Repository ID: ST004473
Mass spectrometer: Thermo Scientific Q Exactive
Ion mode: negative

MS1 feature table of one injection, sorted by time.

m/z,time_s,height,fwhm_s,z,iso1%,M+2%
326.001,598,7.1e4,20,-,-,-
264.022,598,6.8e4,19,-,-,-
149.041,598,6.3e4,20,-,-,-
140.964,600,1.7e5,16,-,-,-
126.020,600,1.1e5,34,-,-,-
216.901,600,4.6e4,27,-,-,-
346.026,600,4.1e4,19,-,-,-
244.906,600,3.8e4,40,-,-,-
207.999,600,3.7e4,19,-,-,-
290.056,601,8.7e4,21,-,-,-
232.026,601,6.9e4,34,-,-,-
144.030,603,2.5e5,31,-,-,-
233.021,603,2.3e5,21,-,-,-
77.015,603,1.7e5,44,-,-,-
236.971,604,1.7e5,40,-,-,-
115.004,604,1.3e5,11,-,-,-
143.991,604,1.2e5,33,-,-,-
127.001,604,1.1e5,30,-,-,-
299.006,604,9.4e4,28,-,-,-
220.996,604,8.9e4,34,-,-,-
235.974,604,7.8e4,28,-,-,-
151.043,604,4.5e4,29,-,-,-
179.035,604,4.5e4,11,-,-,-
202.987,604,3.7e4,31,-,-,-
127.015,606,1.1e5,104,-,-,-
283.029,606,7.1e4,31,-,-,-
280.957,606,4.1e4,31,-,-,-
328.985,606,4.1e4,40,-,-,-
202.026,607,2.9e5,35,1,16,-
141.070,607,1.7e5,11,-,-,-
148.101,607,1.7e5,11,-,-,-
123.989,607,1.2e5,26,-,-,-
256.996,607,9.2e4,27,-,-,-
222.915,607,5.2e4,16,-,-,-
204.913,607,4.7e4,41,-,-,-
322.968,607,4.3e4,17,-,-,-
130.039,610,3.6e5,9,1,6,-
240.964,610,5.1e4,39,-,-,-
254.171,611,2.2e5,9,-,-,-
199.098,611,2.0e5,7,-,-,-
132.030,611,9.7e4,13,-,-,-
129.019,611,9.6e4,10,-,-,-
159.015,611,9.5e4,33,-,-,-
153.092,611,5.5e4,7,-,-,-
197.082,611,5.2e4,9,-,-,-
223.025,611,4.4e4,6,-,-,-
90.971,613,3.9e5,14,-,-,-
174.105,613,3.9e5,9,1,6,-
132.982,613,3.9e5,22,-,-,-
130.040,613,2.8e5,9,1,8,-
297.157,613,1.9e5,9,-,-,-
201.113,613,1.5e5,7,-,-,-
142.996,613,9.0e4,30,-,-,-
380.164,613,8.8e4,9,-,-,-
361.156,613,7.9e4,9,-,-,-
144.975,613,7.6e4,23,-,-,-
156.121,613,7.5e4,9,-,-,-
320.142,613,4.4e4,6,-,-,-
327.916,613,4.1e4,12,-,-,-
237.091,614,3.2e5,6,-,-,-
221.951,614,2.8e5,10,-,-,-
221.067,614,2.4e5,7,-,-,-
116.035,614,1.6e5,10,-,-,-
105.019,614,1.5e5,10,-,-,-
134.061,614,1.2e5,10,-,-,-
94.030,614,9.5e4,13,-,-,-
108.029,614,9.1e4,12,-,-,-
261.944,614,8.2e4,12,-,-,-
176.093,614,8.2e4,12,-,-,-
109.029,614,6.4e4,9,-,-,-
218.043,614,6.4e4,9,-,-,-
96.960,614,6.0e4,9,-,-,-
281.039,614,5.6e4,9,-,-,-
112.937,614,5.5e4,10,-,-,-
182.010,614,5.4e4,6,-,-,-
285.135,614,4.8e4,6,-,-,-
154.966,614,4.7e4,6,-,-,-
152.072,614,4.5e4,10,-,-,-
243.124,614,3.9e4,10,-,-,-
241.108,614,3.9e4,12,-,-,-
227.092,614,3.8e4,7,-,-,-
171.066,616,2.9e5,9,1,9,-
117.929,616,1.9e5,14,-,-,-
127.077,616,1.8e5,9,-,-,-
108.022,616,1.5e5,9,-,-,-
173.057,616,1.3e5,6,-,-,-
99.926,616,1.3e5,13,-,-,-
169.087,616,1.0e5,605,-,-,-
224.057,616,9.0e4,9,-,-,-
114.934,616,8.4e4,14,-,-,-
171.041,616,8.2e4,7,-,-,-
182.057,616,7.8e4,6,-,-,-
135.030,616,7.4e4,20,-,-,-
259.057,616,7.3e4,6,-,-,-
343.072,616,7.3e4,6,-,-,-
185.082,616,7.3e4,34,-,-,-
141.071,616,6.8e4,17,-,-,-
192.061,616,6.7e4,6,-,-,-
217.108,616,6.3e4,7,-,-,-
112.040,616,6.0e4,14,-,-,-
213.077,616,5.9e4,12,-,-,-
125.097,616,5.8e4,29,-,-,-
118.927,616,5.3e4,19,-,-,-
272.883,616,5.2e4,14,-,-,-
139.043,616,5.0e4,9,-,-,-
215.093,616,5.0e4,14,-,-,-
159.041,616,4.8e4,6,-,-,-
115.921,616,4.7e4,7,-,-,-
315.114,616,4.5e4,6,-,-,-
348.140,617,3.3e5,9,1,9,-
195.906,617,1.2e5,12,-,-,-
72.993,617,1.1e5,89,-,-,-
148.102,617,1.0e5,16,-,-,-
236.953,617,8.0e4,33,-,-,-
81.046,617,7.4e4,12,-,-,-
86.025,617,7.1e4,77,-,-,-
125.036,617,5.3e4,13,-,-,-
287.065,617,5.2e4,9,-,-,-
189.077,617,4.8e4,14,-,-,-
192.911,617,3.9e4,10,-,-,-
221.093,617,3.7e4,9,-,-,-
173.082,619,2.4e5,9,-,-,-
136.892,619,1.7e5,14,-,-,-
160.089,619,1.3e5,9,-,-,-
283.141,619,6.3e4,9,-,-,-
135.895,619,5.8e4,12,-,-,-
240.155,619,5.3e4,9,-,-,-
366.148,619,3.9e4,6,-,-,-
294.904,621,4.0e4,39,-,-,-
235.072,623,1.4e5,10,1,12,-
130.061,623,1.3e5,107,-,-,-
122.072,623,6.9e4,7,-,-,-
166.062,623,5.8e4,13,-,-,-
432.084,623,4.0e4,11,-,-,-
95.010,624,5.2e4,16,-,-,-
313.120,626,2.5e5,11,1,18,-
145.014,627,1.6e5,13,-,-,-
180.039,627,7.6e4,6,-,-,-
251.097,627,6.3e4,13,-,-,-
281.108,629,2.3e5,13,1,17,-
180.992,629,1.0e5,17,-,-,-
327.063,629,5.9e4,6,-,-,-
208.985,629,5.5e4,7,-,-,-
249.981,629,5.4e4,11,-,-,-
106.041,630,3.7e5,10,-,-,-
399.096,630,2.4e5,11,1,18,-
354.032,630,2.0e5,13,-,-,-
276.054,630,1.5e5,14,-,-,-
134.061,630,1.4e5,14,-,-,-
216.043,630,1.0e5,11,-,-,-
278.044,630,8.9e4,17,-,-,-
162.056,630,8.7e4,14,-,-,-
117.035,630,8.2e4,14,-,-,-
417.060,630,7.1e4,10,-,-,-
95.010,630,6.0e4,36,-,-,-
602.152,630,4.4e4,10,-,-,-
136.077,630,4.0e4,11,-,-,-
465.125,630,3.9e4,16,-,-,-
296.008,630,3.7e4,13,-,-,-
586.178,631,3.9e5,11,1,28,-
238.025,631,3.6e5,18,1,9,36
181.064,631,3.2e5,13,1,11,-
356.029,631,2.1e5,13,1,16,41
107.050,631,1.7e5,16,-,-,-
235.954,631,1.3e5,26,-,-,-
789.235,631,1.1e5,11,1,40,-
608.160,631,7.5e4,16,1,36,-
133.053,631,6.1e4,7,-,-,-
279.992,631,5.7e4,11,-,-,-
278.035,631,5.0e4,17,-,-,-
250.981,631,5.0e4,16,-,-,-
322.078,631,4.0e4,18,-,-,-
101.061,633,3.9e5,66,-,-,-
278.001,633,1.1e5,21,-,-,-
441.081,633,8.1e4,16,-,-,-
218.022,633,7.9e4,20,-,-,-
468.100,633,7.0e4,14,-,-,-
208.935,633,6.4e4,31,-,-,-
130.040,634,1.6e5,10,-,-,-
107.036,634,5.9e4,16,-,-,-
236.024,634,5.8e4,18,-,-,-
132.057,634,4.1e4,33,-,-,-
427.086,638,9.9e4,24,1,21,-
421.078,638,5.3e4,17,-,-,-
245.043,640,3.9e5,9,-,-,-
284.052,640,2.7e5,30,1,11,-
96.977,640,1.5e5,74,-,-,-
196.994,640,1.4e5,69,-,-,-
242.041,640,1.3e5,27,-,-,-
115.004,640,1.1e5,9,-,-,-
344.073,640,9.9e4,30,-,-,-
420.105,640,5.1e4,11,-,-,-
172.958,641,3.9e5,41,-,-,-
159.066,641,9.7e4,16,-,-,-
94.951,641,6.5e4,34,-,-,-
180.144,644,2.5e5,13,-,-,-
324.044,646,5.1e4,23,-,-,-
116.056,647,9.7e4,10,-,-,-
534.151,647,5.9e4,21,-,-,-
179.990,648,1.8e5,16,-,-,-
308.013,648,1.4e5,24,1,13,-
112.052,650,2.6e5,13,-,-,-
232.050,650,6.6e4,21,-,-,-
348.005,650,5.2e4,31,-,-,-
260.007,650,5.1e4,35,-,-,-
319.127,650,4.7e4,14,-,-,-
99.045,650,4.3e4,35,-,-,-
200.174,650,4.2e4,105,-,-,-
76.970,651,3.9e5,43,-,-,-
293.176,651,1.5e5,40,1,26,-
294.029,651,1.3e5,15,-,-,-
125.899,651,1.2e5,18,-,-,-
258.083,651,8.1e4,17,-,-,-
190.040,651,7.5e4,17,-,-,-
161.045,651,7.3e4,17,-,-,-
121.014,651,7.1e4,64,-,-,-
166.014,651,7.0e4,64,-,-,-
379.091,651,5.7e4,17,-,-,-
214.072,651,5.2e4,8,-,-,-
236.096,651,4.3e4,4,-,-,-
293.037,651,4.2e4,15,-,-,-
130.135,653,1.6e5,20,-,-,-
289.070,653,1.5e5,13,-,-,-
132.868,653,1.3e5,20,-,-,-
187.061,653,5.4e4,13,-,-,-
254.107,653,5.2e4,18,-,-,-
127.897,653,5.1e4,21,-,-,-
164.035,653,4.6e4,44,-,-,-
80.012,653,4.5e4,31,-,-,-
155.071,653,4.3e4,98,-,-,-
123.902,654,3.9e5,20,-,-,-
255.133,654,3.7e5,11,1,14,-
349.092,654,2.9e5,11,1,13,42
125.900,654,1.8e5,18,-,-,-
131.071,654,8.6e4,87,-,-,-
262.028,654,6.6e4,14,-,-,-
238.067,654,6.2e4,17,-,-,-
122.967,654,5.4e4,30,-,-,-
134.866,654,4.6e4,18,-,-,-
147.946,654,4.2e4,18,-,-,-
212.060,655,3.8e5,17,-,-,-
292.034,655,3.4e5,18,-,-,-
200.054,655,2.1e5,17,-,-,-
233.151,655,1.3e5,11,-,-,-
122.022,655,1.1e5,21,-,-,-
176.984,655,9.5e4,68,-,-,-
134.865,655,8.9e4,20,-,-,-
156.001,655,8.5e4,121,-,-,-
214.049,655,7.2e4,18,-,-,-
274.061,655,7.1e4,17,-,-,-
134.973,655,6.7e4,41,-,-,-
114.937,655,6.6e4,23,-,-,-
291.066,655,6.3e4,14,-,-,-
222.016,655,6.2e4,27,-,-,-
94.951,655,6.1e4,7,-,-,-
160.935,655,4.4e4,21,-,-,-
134.025,655,4.4e4,33,-,-,-
174.030,655,4.3e4,15,-,-,-
122.993,655,3.8e4,43,-,-,-
225.015,657,1.2e5,18,-,-,-
232.012,657,9.4e4,14,-,-,-
199.078,657,9.4e4,18,-,-,-
234.008,657,3.9e4,17,-,-,-
109.041,658,1.1e5,101,-,-,-
94.005,658,1.0e5,108,-,-,-
213.015,658,5.9e4,18,-,-,-
258.921,658,4.6e4,47,-,-,-
173.957,658,4.5e4,33,-,-,-
172.958,660,4.2e5,33,-,-,-
116.090,660,1.0e5,18,-,-,-
120.016,660,8.4e4,67,-,-,-
180.926,660,4.9e4,36,-,-,-
156.005,660,4.7e4,87,-,-,-
116.049,660,4.3e4,13,-,-,-
225.052,660,4.1e4,23,-,-,-
154.947,661,2.6e5,74,-,-,-
155.083,661,1.0e5,13,-,-,-
94.951,661,7.0e4,25,-,-,-
136.892,663,2.2e5,6,-,-,-
96.970,663,2.0e5,7,-,-,-
92.928,663,1.4e5,7,-,-,-
119.947,663,1.1e5,31,-,-,-
135.895,663,9.5e4,6,-,-,-
116.972,663,9.0e4,45,-,-,-
98.967,663,6.5e4,14,-,-,-
121.944,663,4.2e4,9,-,-,-
74.962,663,4.1e4,36,-,-,-
183.005,664,1.1e5,58,-,-,-
116.087,664,1.1e5,7,-,-,-
157.098,664,9.6e4,16,-,-,-
131.035,665,3.1e5,11,-,-,-
95.980,665,2.3e5,74,-,-,-
211.000,665,1.1e5,44,-,-,-
144.975,665,8.9e4,37,-,-,-
198.954,665,6.9e4,84,-,-,-
201.077,665,4.2e4,10,-,-,-
100.986,667,1.2e5,44,-,-,-
115.007,667,5.4e4,16,-,-,-
166.957,667,4.1e4,27,-,-,-
334.896,667,3.8e4,24,-,-,-
181.009,668,3.3e5,41,-,-,-
76.970,671,3.8e5,33,-,-,-
95.010,671,6.4e4,20,-,-,-
182.988,671,5.3e4,43,-,-,-
96.985,671,4.2e4,73,-,-,-
294.904,673,5.6e4,22,-,-,-
232.979,673,4.9e4,76,-,-,-
184.968,673,4.1e4,20,-,-,-
162.960,674,3.0e5,33,-,-,-
204.971,674,2.0e5,33,-,-,-
286.974,674,5.0e4,24,-,-,-
310.935,674,4.1e4,17,-,-,-
206.950,674,3.8e4,20,-,-,-
244.906,674,3.7e4,26,-,-,-
228.932,675,1.8e5,22,-,-,-
188.939,675,1.8e5,26,-,-,-
246.981,675,9.8e4,34,-,-,-
270.943,675,9.4e4,26,-,-,-
143.991,675,6.9e4,34,-,-,-
140.964,675,6.1e4,14,-,-,-
94.951,675,5.1e4,10,-,-,-
204.913,675,4.9e4,26,-,-,-
145.051,677,1.4e5,16,-,-,-
116.032,678,2.8e5,10,-,-,-
203.023,678,6.0e4,34,-,-,-
112.052,680,2.8e5,9,-,-,-
141.071,680,8.2e4,20,-,-,-
195.906,680,7.0e4,14,-,-,-
236.953,681,8.5e4,10,-,-,-
140.963,683,8.7e4,28,-,-,-
87.027,684,1.8e5,6,-,-,-
128.005,684,4.1e4,13,-,-,-
131.044,685,4.0e5,6,-,-,-
359.125,685,3.7e5,20,1,27,-
475.133,685,1.4e5,15,-,-,-
288.054,685,4.7e4,11,-,-,-
207.031,685,4.5e4,11,-,-,-
381.107,685,4.0e4,14,-,-,-
112.052,687,2.6e5,7,-,-,-
94.039,687,1.3e5,7,-,-,-
107.036,687,8.4e4,7,-,-,-
283.998,687,6.0e4,13,-,-,-
145.030,688,3.9e5,11,-,-,-
92.063,688,3.6e5,6,-,-,-
245.221,688,3.5e5,6,-,-,-
74.044,688,2.7e5,6,-,-,-
116.112,688,2.0e5,6,-,-,-
185.154,688,1.6e5,7,-,-,-
379.384,688,1.6e5,6,-,-,-
221.159,688,1.2e5,4,-,-,-
130.135,688,1.1e5,4,-,-,-
144.111,688,8.3e4,52,-,-,-
248.198,688,7.8e4,4,-,-,-
461.149,688,6.8e4,35,-,-,-
86.024,688,6.3e4,10,-,-,-
301.152,688,5.8e4,19,-,-,-
121.032,688,5.8e4,7,-,-,-
227.033,688,4.5e4,10,-,-,-
131.035,690,1.4e5,17,-,-,-
380.146,690,5.5e4,8,-,-,-
120.987,690,5.2e4,22,-,-,-
165.041,690,4.5e4,38,-,-,-
269.086,690,4.4e4,7,-,-,-
207.058,691,2.8e5,38,-,-,-
158.939,691,2.1e5,27,-,-,-
250.076,691,1.5e5,34,-,-,-
251.048,691,1.1e5,41,-,-,-
365.147,691,8.4e4,22,-,-,-
185.039,691,5.4e4,11,-,-,-
180.060,691,5.3e4,24,-,-,-
474.137,691,4.4e4,4,-,-,-
76.039,692,3.7e5,10,-,-,-
379.380,692,2.2e5,8,-,-,-
357.109,692,2.1e5,21,1,26,-
130.134,692,1.3e5,14,-,-,-
265.148,692,1.0e5,28,-,-,-
141.070,692,8.2e4,35,-,-,-
135.030,692,7.1e4,10,-,-,-
334.127,692,6.7e4,28,-,-,-
92.025,692,5.9e4,8,-,-,-
328.104,692,5.9e4,7,-,-,-
245.053,692,5.4e4,19,-,-,-
137.987,692,4.9e4,14,-,-,-
92.044,692,4.2e4,18,-,-,-
371.386,694,2.0e5,14,-,-,-
76.028,694,1.4e5,22,-,-,-
219.010,694,1.3e5,13,-,-,-
249.069,694,9.7e4,15,-,-,-
543.192,694,6.7e4,6,-,-,-
244.215,694,6.5e4,14,-,-,-
297.153,694,5.9e4,32,-,-,-
101.013,694,4.8e4,21,-,-,-
307.113,694,3.8e4,14,-,-,-
118.082,695,3.6e5,10,-,-,-
167.134,695,2.7e5,18,-,-,-
71.013,695,2.0e5,25,-,-,-
158.034,695,2.0e5,39,-,-,-
228.082,695,1.1e5,22,-,-,-
195.051,695,9.7e4,27,-,-,-
350.155,695,6.5e4,15,-,-,-
